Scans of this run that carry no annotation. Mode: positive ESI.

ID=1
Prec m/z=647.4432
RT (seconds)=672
mass,Rel. Int.
647.4501,1000
630.4858,508
518.3446,229
615.4711,180
228.1796,171
631.4819,164
490.3506,162
645.4342,155
567.9653,153
481.2502,146
345.2038,144
233.0761,139
386.1698,139
406.2209,137
645.2474,137
645.4777,137
434.2958,133
226.9501,130
322.1607,130
326.2548,130
491.2045,130
585.1818,130
229.0710,128
236.9676,128
350.1612,128
530.4876,128
424.2330,126
549.0386,126
END

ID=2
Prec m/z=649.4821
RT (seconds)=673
mass,Rel. Int.
647.4476,1000
229.0708,324
588.4622,302
211.0633,277
647.5329,271
318.1729,246
630.4955,246
475.3044,239
462.2881,237
336.1561,235
350.1594,228
322.1622,224
165.0565,217
190.1231,213
589.4293,206
587.4307,201
286.1439,195
575.9282,170
616.4766,150
106.9684,148
206.8880,148
647.2957,148
586.4423,145
617.5469,143
113.1405,139
304.2068,139
193.0495,136
233.0861,136
END

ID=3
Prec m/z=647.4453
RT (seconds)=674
mass,Rel. Int.
647.4506,1000
630.4907,303
615.4567,263
645.5297,248
645.4919,229
462.2883,207
286.1418,176
364.1899,146
481.2642,124
124.0546,122
304.1565,119
318.2114,116
644.6034,114
304.1889,109
350.1708,109
416.2809,109
481.0707,109
298.0250,104
629.6581,104
631.4933,104
265.2688,103
632.4721,103
476.3441,101
352.2003,98
357.1456,98
362.7309,96
442.3132,94
101.0711,93
END

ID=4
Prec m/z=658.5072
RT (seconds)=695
mass,Rel. Int.
658.5075,1000
656.4907,425
546.3790,200
544.3627,154
545.3660,110
432.2397,107
434.2507,100
308.3247,87
305.1288,76
656.3749,76
652.4430,75
342.1186,74
591.5022,73
175.1367,70
433.2575,68
90.9794,67
370.2427,66
361.1461,64
243.0882,63
543.5839,63
656.6132,63
373.2821,62
426.3519,62
593.5063,61
205.1018,60
409.0860,60
207.0708,59
213.1591,58
END

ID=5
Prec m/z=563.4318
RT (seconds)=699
mass,Rel. Int.
561.3191,1000
561.5259,371
563.4254,302
282.2770,297
310.3069,272
560.5284,192
176.0728,179
209.0817,179
243.2912,176
339.1728,176
451.3074,176
515.3133,173
317.2442,170
164.1534,168
325.0025,159
560.3719,159
125.0929,157
359.1357,154
449.2130,154
561.3820,154
298.3409,151
264.2662,146
217.0404,143
242.8418,143
395.9297,140
427.3088,140
140.0888,137
143.0072,137
END

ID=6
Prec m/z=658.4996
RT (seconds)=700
mass,Rel. Int.
658.5002,1000
546.3745,177
547.3806,106
656.4823,98
225.0799,83
207.0483,61
434.2585,61
85.1056,54
489.3192,52
533.8746,52
601.4411,50
189.0757,49
133.0273,48
219.0241,48
265.1226,48
389.2645,48
493.3154,48
224.1253,47
374.2614,47
250.1817,46
591.4921,46
298.2166,46
361.1645,45
590.4715,44
151.0763,43
601.5086,43
124.0853,42
337.1579,42
END

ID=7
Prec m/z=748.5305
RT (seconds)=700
mass,Rel. Int.
748.5261,1000
688.5099,384
169.2035,217
217.1248,186
709.3847,178
689.5269,167
745.5192,167
744.7234,165
746.6178,165
164.0079,157
352.8004,155
605.5405,150
667.5460,150
177.1105,147
592.4875,147
617.4361,147
150.9957,144
279.2862,144
581.3726,144
745.4125,144
158.9660,139
620.3439,137
288.9458,134
336.1950,134
358.2464,134
608.4006,134
445.2772,131
682.3208,131
END

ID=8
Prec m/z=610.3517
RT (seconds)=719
mass,Rel. Int.
610.3488,1000
435.3429,364
336.2732,302
172.0776,285
271.0944,223
154.0656,194
607.3322,194
608.7277,156
436.3423,151
381.2928,144
273.0695,136
608.4174,136
138.0889,129
462.3502,128
347.1003,111
335.9477,106
173.9871,100
473.3625,96
365.7277,91
87.0495,90
155.0716,90
337.2766,86
348.0920,86
186.7761,84
157.0995,83
171.0914,83
534.3472,83
225.1057,81
END

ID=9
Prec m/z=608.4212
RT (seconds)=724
mass,Rel. Int.
608.4218,1000
435.3392,243
336.2694,154
154.0695,118
347.0920,88
485.3513,88
560.4177,72
132.1059,67
151.0726,66
271.0955,65
385.3710,63
381.3155,62
605.5169,62
462.3498,60
238.9556,59
226.9541,58
508.1490,58
564.3699,58
569.2901,58
598.2639,58
230.0652,56
272.0932,56
334.2867,56
383.1849,56
204.0915,55
269.0848,55
316.2482,55
282.3165,54
END

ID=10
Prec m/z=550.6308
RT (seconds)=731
mass,Rel. Int.
550.6332,1000
216.9264,356
417.2378,176
507.2217,155
210.0497,151
377.9419,151
113.1304,143
481.2650,134
166.1007,132
547.4645,132
338.9256,130
547.3140,126
458.0172,124
391.2072,120
107.9707,115
283.1785,115
511.9919,113
192.0407,111
244.0650,109
286.9913,109
499.5106,109
350.2425,107
359.2656,107
385.0782,107
548.3469,107
211.1054,105
235.0233,105
296.8951,103
END

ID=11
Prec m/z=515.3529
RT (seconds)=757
mass,Rel. Int.
515.3516,1000
513.4008,213
371.1685,112
176.0656,109
138.0678,107
180.1073,104
256.2626,103
283.2600,98
470.7277,95
236.0407,93
274.2729,93
513.3364,93
354.9733,92
125.0972,90
207.0570,90
328.9992,89
148.9291,87
282.0839,87
158.9636,84
197.0774,84
250.9780,84
448.2186,79
336.8115,78
337.8009,78
191.0284,76
121.0594,75
361.0627,75
140.9156,73
END

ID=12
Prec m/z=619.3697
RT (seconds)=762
mass,Rel. Int.
619.3682,1000
280.9179,198
483.2635,195
186.1281,188
176.0597,182
543.0800,179
246.9363,167
309.3218,167
451.9656,167
120.9922,161
347.0054,161
617.5897,161
385.1829,158
172.0399,155
371.9443,155
503.3423,155
210.0464,152
282.3128,152
517.3529,152
447.0137,149
459.2764,149
164.0725,146
115.0730,143
492.5440,143
254.2936,140
283.2583,140
588.3754,140
216.9210,137
END

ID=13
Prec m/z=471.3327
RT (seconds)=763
mass,Rel. Int.
471.3318,1000
469.3926,183
82.9468,174
469.3451,174
109.1133,160
241.2189,160
148.9807,153
243.0625,153
96.9221,146
242.2791,141
311.1880,141
134.0203,139
179.1011,134
217.0527,134
184.8868,131
217.1084,124
427.2813,120
357.1355,117
335.1260,113
206.9293,110
259.0834,110
287.1760,110
223.8944,108
333.2074,106
404.9885,106
429.3341,106
460.5041,106
332.9969,103
END

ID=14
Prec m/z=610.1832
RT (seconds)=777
mass,Rel. Int.
355.0690,1000
285.0081,480
299.0625,431
149.0445,302
300.0589,279
356.0718,272
221.0844,262
400.9817,246
357.0648,236
415.0384,189
239.0943,187
283.0473,186
281.0509,173
344.9727,173
167.0569,168
417.0387,126
225.0414,122
282.0428,122
240.0981,114
419.9944,113
267.0049,112
87.0440,101
239.1356,100
147.0668,96
419.0027,96
73.0465,91
326.9593,87
222.0852,82
END

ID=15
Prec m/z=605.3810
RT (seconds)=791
mass,Rel. Int.
537.3928,1000
538.3981,427
603.4026,154
539.4066,84
540.4063,77
124.0944,76
336.9322,70
158.9587,68
440.1459,67
472.8308,67
517.3328,67
140.0722,66
588.3682,66
115.9678,65
88.0726,63
284.2685,63
90.0517,59
140.9865,58
284.9593,57
560.9745,56
200.9565,55
216.9231,55
424.3837,55
184.8820,53
226.9497,52
242.1142,52
288.0110,52
602.3612,52
END

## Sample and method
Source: Mus musculus
Mass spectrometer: maXis
Genotype: specific pathogen free
Health: healthy
Sex: female
Extract: methanol-water (1:1)
Method: extraction methanol-water (1:1); C18 positive ESI
Data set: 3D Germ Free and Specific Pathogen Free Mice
